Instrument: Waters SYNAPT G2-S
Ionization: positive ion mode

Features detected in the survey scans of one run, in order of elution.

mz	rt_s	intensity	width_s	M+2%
70.935	56	1.4e2	28	-
240.888	56	1.2e2	10	-
192.935	57	3.2e2	14	-
105.026	57	1.9e2	16	-
114.954	57	1.6e2	9	-
173.073	58	2.0e2	25	-
284.292	59	5.1e2	7	-
122.053	59	2.9e2	16	-
413.274	59	2.2e2	15	-
167.912	59	1.3e2	14	-
414.278	59	1.1e2	15	-
301.075	60	3.3e2	20	-
154.985	60	1.5e2	14	-
145.948	60	1.3e2	21	-
214.137	60	1.2e2	6	-
229.137	62	2.8e2	6	-
209.977	62	2.1e2	23	-
218.863	62	1.8e2	16	-
279.859	62	1.7e2	14	-
101.957	62	1.6e2	11	-
112.961	63	4.0e2	14	-
140.956	63	3.8e2	8	-
116.969	63	3.4e2	15	-
99.961	63	3.1e2	10	-
96.966	63	3.1e2	5	-
202.890	63	2.3e2	11	-
130.002	63	1.9e2	19	-
82.006	63	1.9e2	9	-
102.948	63	1.7e2	12	-
281.102	63	1.7e2	17	-
213.887	63	1.6e2	16	-
429.252	63	1.5e2	14	-
236.939	63	1.1e2	8	-
100.925	66	3.9e2	29	-
149.017	66	3.3e2	12	-
138.966	66	2.5e2	25	-
143.953	66	2.1e2	24	-
275.885	66	1.7e2	16	-
179.101	66	1.5e2	31	-
262.860	66	1.2e2	10	-
111.085	66	1.0e2	10	-
193.927	67	3.5e2	9	-
246.131	67	2.3e2	8	-
151.069	67	1.2e2	12	-
277.869	67	1.1e2	10	-
141.929	68	1.6e2	16	-
181.980	68	6.3e1	16	-
139.957	69	3.2e2	11	-
176.979	69	1.7e2	15	-
115.958	69	1.5e2	16	-
142.985	69	1.0e2	11	-
150.106	70	3.6e2	8	-
145.029	70	1.8e2	33	-
158.968	70	1.8e2	12	-
204.113	70	1.8e2	20	-
207.981	70	1.6e2	15	-
219.054	70	1.3e2	15	-
204.961	70	8.0e1	13	-
140.960	72	2.8e2	8	-
199.174	72	2.6e2	17	-
114.965	72	2.5e2	14	-
307.860	72	1.9e2	11	-
112.963	72	1.3e2	12	-
85.021	73	4.1e2	12	-
111.962	73	3.4e2	20	-
127.975	73	2.9e2	12	-
86.945	73	1.9e2	23	-
144.975	73	1.8e2	24	-
218.926	73	1.7e2	23	-
78.977	73	1.3e2	23	-
182.185	73	9.3e1	14	-
138.983	74	1.5e2	32	-
124.080	74	1.1e2	17	-
285.298	74	8.5e1	10	-
183.106	77	5.1e2	16	-
58.058	77	1.4e2	11	-
191.938	79	3.8e2	9	-
312.325	79	2.8e2	37	-
136.916	79	2.8e2	30	-
129.928	79	2.3e2	12	-
367.265	79	2.0e2	20	-
161.005	80	3.2e2	16	-
194.116	80	3.1e2	9	-
118.079	80	2.4e2	18	-
179.914	80	2.1e2	12	-
138.959	80	2.1e2	7	-
187.122	80	1.8e2	15	-
182.957	81	4.1e2	52	-
194.112	81	3.6e2	10	-
200.142	81	3.6e2	17	-
184.988	81	2.7e2	18	-
154.975	81	2.1e2	10	-
101.957	81	1.6e2	52	-
368.275	81	1.3e2	13	-
182.981	81	9.2e1	8	-
102.006	83	4.8e2	23	-
143.954	83	3.2e2	16	-
246.861	83	2.8e2	6	-
181.104	83	1.6e2	7	-
192.932	83	1.6e2	7	-
189.934	83	1.4e2	10	-
285.240	83	1.3e2	10	-
156.036	84	3.3e2	6	-
156.954	84	2.2e2	15	-
105.946	84	1.4e2	18	-
152.972	84	7.5e1	14	-
114.958	85	3.5e2	25	-
110.001	85	2.0e2	11	-
131.944	85	1.7e2	39	-
218.921	85	1.2e2	6	-
135.074	86	2.6e2	13	-
176.979	86	2.1e2	13	-
142.952	86	2.1e2	9	-
212.915	86	9.3e1	11	-
177.123	88	3.1e2	6	-
140.961	88	3.0e2	9	-
161.006	88	2.2e2	30	-
103.949	88	2.1e2	27	-
105.027	88	2.0e2	40	-
192.141	88	1.9e2	28	-
296.903	88	1.8e2	9	-
284.237	90	4.0e2	9	-
126.966	90	3.9e2	21	-
136.925	90	3.8e2	26	-
184.879	90	2.2e2	18	-
219.932	90	2.2e2	18	-
172.971	90	1.9e2	24	-
413.269	90	1.7e2	34	-
413.276	90	1.1e2	19	-
430.227	92	4.6e2	15	-
163.034	92	2.8e2	26	-
140.997	92	2.5e2	10	-
229.000	92	2.4e2	10	-
102.006	94	4.0e2	32	-
241.881	94	2.6e2	24	-
768.345	94	2.4e2	13	-
204.428	94	2.3e2	19	-
487.190	94	2.1e2	13	-
150.908	94	1.3e2	19	-
162.107	94	1.1e2	16	-
269.908	94	1.0e2	12	-
227.105	96	4.4e2	15	-
208.941	96	1.0e2	18	-
195.909	98	3.4e2	18	-
246.859	98	2.7e2	17	-
218.925	98	1.8e2	15	-
160.958	98	1.6e2	29	-
219.052	98	1.3e2	21	-
279.862	98	9.2e1	20	-
181.927	100	2.5e2	13	-
514.208	100	1.8e2	11	-
492.206	100	1.7e2	13	-
129.072	100	1.5e2	17	-
242.076	103	4.6e2	19	-
114.962	103	3.6e2	24	-
204.582	103	2.3e2	16	-
201.884	103	1.8e2	30	-
294.092	105	2.6e2	17	-
190.929	105	2.6e2	26	-
281.098	105	2.3e2	31	-
172.125	105	1.3e2	20	-
139.957	107	2.6e2	18	-
312.325	107	1.9e2	17	-
152.974	107	1.8e2	61	-
192.934	109	1.8e2	13	-
170.090	109	1.7e2	27	-
280.873	109	1.3e2	22	-
250.952	111	1.7e2	26	-
209.978	111	1.6e2	27	-
199.143	111	1.5e2	24	-
219.933	112	1.7e2	16	-
219.892	112	9.7e1	12	-
90.896	112	8.8e1	16	-
140.958	117	3.4e2	22	-
189.935	117	1.5e2	11	-
282.905	117	8.4e1	9	-
184.880	119	2.1e2	14	-
105.027	119	1.9e2	23	-
120.005	120	2.0e2	54	-
176.980	120	2.0e2	20	-
223.903	120	1.7e2	11	-
155.969	120	1.4e2	32	-
171.972	120	1.4e2	20	-
154.977	122	3.9e2	8	-
194.113	122	3.1e2	27	-
138.958	122	2.9e2	26	-
391.267	122	1.2e2	22	-
195.998	122	1.2e2	12	-
219.052	122	9.8e1	17	-
86.010	122	8.5e1	14	-
193.926	123	3.2e2	15	-
192.141	125	2.4e2	22	-
170.924	125	1.1e2	32	-
142.956	128	3.3e2	23	-
138.983	128	1.6e2	55	-
114.956	128	1.6e2	14	-
181.104	128	1.5e2	17	-
140.063	128	9.1e1	9	-
172.971	129	2.4e2	12	-
213.885	129	1.9e2	48	-
